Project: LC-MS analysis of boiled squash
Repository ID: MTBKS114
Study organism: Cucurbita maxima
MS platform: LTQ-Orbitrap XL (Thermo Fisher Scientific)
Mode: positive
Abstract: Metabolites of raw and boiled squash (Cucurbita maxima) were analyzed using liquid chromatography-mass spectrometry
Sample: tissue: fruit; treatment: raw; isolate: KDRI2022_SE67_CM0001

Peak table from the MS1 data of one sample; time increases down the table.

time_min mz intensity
8.23 251.069 1.3e5
8.28 322.969 1.5e5
8.31 540.946 3.5e5
8.31 470.144 1.7e5
8.31 235.176 1.0e5
8.31 192.087 1.0e5
8.34 118.088 8.6e4
8.53 175.090 1.5e5
8.67 163.133 1.5e5
8.67 141.959 1.0e5
8.69 252.217 6.7e4
8.72 133.032 3.1e5
8.72 141.018 2.1e5
8.72 307.083 1.1e5
8.72 235.174 9.2e4
8.72 235.176 8.0e4
8.75 235.186 8.3e4
8.78 235.185 1.1e5
8.86 133.032 3.7e5
8.86 180.087 2.3e5
8.97 158.003 1.1e5
8.97 137.132 7.9e4
9.03 551.351 1.1e5
9.03 1140.656 6.9e4
9.03 149.045 6.7e4
9.05 235.176 1.0e5
9.08 307.079 9.4e4
9.16 372.545 9.8e4
9.22 152.054 4.9e5
9.22 104.053 3.3e5
9.22 331.088 2.4e5
9.22 169.036 1.5e5
9.22 1139.652 1.1e5
9.22 235.185 1.0e5
9.22 150.061 9.3e4
9.22 151.058 8.3e4
9.25 251.069 8.9e4
9.25 150.062 8.2e4
9.25 308.082 7.7e4
9.27 615.175 4.6e5
